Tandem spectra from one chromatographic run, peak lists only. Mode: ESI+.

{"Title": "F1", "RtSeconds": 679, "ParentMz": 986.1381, "peak_list": [[89.059,17],[97.065,15],[113.058,17],[115.073,18],[123.078,33],[133.084,38],[137.058,23],[153.090,27],[157.086,15],[169.084,15],[171.098,15],[181.081,18],[183.066,17],[197.078,18],[207.099,22],[239.122,25],[265.142,18],[267.118,15],[309.278,360],[310.282,68],[443.218,19],[453.202,15],[511.250,18],[513.268,19],[525.284,23],[622.029,49],[984.142,18],[986.139,1000]]}

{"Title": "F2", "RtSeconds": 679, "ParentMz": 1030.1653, "peak_list": [[123.041,23],[123.078,46],[133.083,31],[197.080,23],[215.022,23],[309.278,532],[310.283,129],[393.218,28],[569.307,36],[622.029,55],[1030.164,1000]]}

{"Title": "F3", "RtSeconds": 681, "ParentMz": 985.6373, "peak_list": [[97.065,20],[123.041,40],[123.081,30],[131.069,36],[133.087,22],[137.058,45],[181.083,36],[197.079,33],[253.110,23],[255.120,41],[267.118,21],[309.278,484],[310.280,80],[321.166,22],[501.266,27],[525.282,25],[527.239,21],[569.403,20],[613.356,21],[622.037,47],[985.637,1000]]}

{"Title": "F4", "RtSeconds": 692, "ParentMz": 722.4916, "peak_list": [[123.041,41],[123.080,49],[439.203,147],[495.265,877],[496.270,212],[497.270,46],[551.329,1000],[552.333,334],[553.337,62],[607.392,856],[608.395,315],[609.403,72],[663.454,501],[664.456,263],[665.458,41],[685.436,226]]}

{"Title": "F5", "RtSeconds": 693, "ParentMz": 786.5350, "peak_list": [[123.040,60],[123.080,42],[124.086,1000],[125.088,49],[184.072,672],[255.119,58],[439.203,63],[495.265,328],[496.268,121],[551.329,456],[552.332,166],[607.391,441],[608.391,159],[663.453,272],[664.455,178]]}

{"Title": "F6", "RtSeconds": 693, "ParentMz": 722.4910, "peak_list": [[123.078,42],[439.201,179],[440.205,40],[495.265,802],[496.269,278],[497.271,44],[551.328,1000],[552.331,379],[553.335,81],[607.391,978],[608.395,374],[609.397,70],[663.455,615],[664.456,267],[665.458,45],[685.436,189],[686.440,54]]}

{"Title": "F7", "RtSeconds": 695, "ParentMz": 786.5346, "peak_list": [[122.095,67],[123.041,55],[123.080,54],[124.086,1000],[125.089,58],[181.083,63],[184.072,836],[185.075,42],[195.097,51],[209.079,43],[255.120,43],[387.199,74],[495.264,337],[496.265,143],[551.328,417],[552.331,152],[553.331,52],[607.391,459],[608.395,199],[663.456,340],[664.456,146]]}

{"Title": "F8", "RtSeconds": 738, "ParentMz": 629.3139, "peak_list": [[123.040,709],[137.058,275],[138.063,183],[153.053,164],[181.082,451],[183.061,192],[193.084,213],[195.097,404],[197.076,305],[209.078,222],[211.090,199],[237.109,305],[251.125,170],[253.105,190],[255.119,533],[267.119,169],[295.151,229],[313.161,343],[323.148,403],[325.162,317],[327.142,255],[327.178,182],[329.157,1000],[339.143,194],[341.157,291],[369.189,191],[387.195,165],[627.337,267]]}

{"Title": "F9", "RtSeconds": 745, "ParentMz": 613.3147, "peak_list": [[123.041,870],[137.056,746],[177.088,321],[179.068,313],[181.082,811],[183.062,326],[195.100,674],[197.077,452],[209.079,762],[211.092,253],[223.093,339],[235.128,303],[237.107,594],[251.124,283],[253.137,318],[255.118,467],[267.121,251],[295.148,342],[309.128,304],[311.146,452],[313.160,749],[323.145,315],[329.158,1000],[341.156,454],[343.173,263],[369.189,252],[611.304,299],[613.309,262]]}

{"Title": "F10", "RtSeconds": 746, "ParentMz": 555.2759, "peak_list": [[123.041,1000],[137.057,393],[163.074,337],[177.086,217],[179.068,214],[179.103,216],[181.082,693],[193.082,259],[195.098,508],[197.077,404],[209.078,352],[223.093,348],[235.130,380],[237.111,402],[251.122,389],[253.104,239],[253.139,276],[255.117,471],[267.120,371],[277.136,250],[295.114,252],[295.153,525],[307.151,223],[309.134,285],[309.166,265],[311.144,440],[329.157,237],[553.289,263]]}

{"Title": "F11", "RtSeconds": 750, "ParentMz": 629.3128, "peak_list": [[123.041,624],[137.056,379],[165.053,165],[177.085,227],[181.082,515],[183.063,273],[193.085,199],[195.097,218],[197.076,502],[209.077,433],[211.093,191],[223.092,309],[237.109,394],[251.122,219],[255.121,597],[267.119,269],[295.152,226],[297.131,168],[311.147,307],[313.161,322],[323.147,395],[325.161,316],[327.140,243],[329.156,1000],[341.159,393],[357.151,165],[369.186,244],[387.195,192]]}

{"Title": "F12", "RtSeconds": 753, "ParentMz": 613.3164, "peak_list": [[121.062,309],[123.040,857],[137.056,605],[179.066,311],[181.082,855],[183.061,330],[193.081,290],[195.097,539],[197.078,520],[209.078,448],[211.093,356],[223.094,381],[235.130,274],[237.108,833],[253.101,250],[255.118,497],[293.136,292],[295.151,647],[309.129,439],[311.146,502],[313.164,516],[323.147,437],[325.160,399],[327.175,247],[329.157,1000],[341.160,480],[369.190,273],[611.330,248]]}

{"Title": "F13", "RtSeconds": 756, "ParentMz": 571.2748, "peak_list": [[121.061,224],[123.041,867],[137.056,630],[179.103,262],[181.082,556],[183.061,308],[193.082,235],[195.098,337],[197.077,598],[209.077,554],[211.092,313],[223.091,344],[235.131,228],[237.110,521],[253.104,324],[253.140,214],[255.118,660],[267.121,381],[269.135,233],[295.150,325],[309.130,213],[309.168,362],[311.146,282],[313.163,463],[323.149,194],[325.162,208],[329.155,1000],[569.290,241]]}

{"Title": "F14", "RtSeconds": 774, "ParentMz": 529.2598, "peak_list": [[121.060,216],[123.041,1000],[137.055,466],[165.050,238],[177.086,211],[179.067,314],[179.104,188],[181.082,736],[193.083,309],[195.098,340],[197.078,544],[209.077,705],[211.091,215],[223.094,481],[237.109,483],[249.112,198],[253.143,182],[255.118,457],[265.106,207],[267.121,525],[279.121,186],[311.146,207],[323.145,237],[325.163,236],[329.156,331],[339.177,228],[527.283,207],[529.264,292]]}

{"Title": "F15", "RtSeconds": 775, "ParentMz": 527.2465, "peak_list": [[123.040,1000],[137.056,352],[163.071,185],[179.066,203],[181.083,565],[183.060,288],[193.084,268],[195.097,198],[197.077,408],[207.098,192],[209.077,956],[211.092,254],[221.114,256],[223.093,419],[235.130,350],[237.109,344],[239.089,183],[249.109,185],[255.118,265],[267.118,537],[279.119,240],[281.135,217],[283.114,271],[293.173,188],[295.152,210],[325.158,192],[525.263,334],[527.249,231]]}

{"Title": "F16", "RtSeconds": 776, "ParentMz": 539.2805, "peak_list": [[123.040,1000],[137.056,330],[163.073,207],[177.087,233],[179.065,307],[179.103,197],[181.084,425],[193.081,304],[195.097,518],[197.077,317],[207.096,226],[209.077,585],[221.112,251],[223.092,497],[235.129,263],[237.109,434],[251.123,316],[267.121,217],[277.140,344],[279.117,222],[293.173,187],[295.114,362],[295.151,322],[307.151,234],[311.142,196],[537.263,227],[537.301,212],[539.277,225]]}

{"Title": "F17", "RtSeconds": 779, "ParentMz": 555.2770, "peak_list": [[123.040,1000],[137.056,488],[177.087,256],[179.067,359],[181.083,754],[183.060,393],[193.082,313],[195.098,451],[197.077,600],[207.098,291],[209.078,436],[223.093,338],[235.129,323],[237.109,785],[251.123,374],[255.120,299],[267.118,431],[293.135,261],[295.115,411],[295.150,346],[307.151,308],[309.130,292],[309.167,253],[311.147,281],[313.161,316],[323.144,375],[553.294,392],[555.274,311]]}

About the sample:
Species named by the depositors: Homo sapiens
Mass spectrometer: maXis
Run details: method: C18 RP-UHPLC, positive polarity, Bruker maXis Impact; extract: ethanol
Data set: CIAO C18-LC-MS/MS Positive Polarity
Accession: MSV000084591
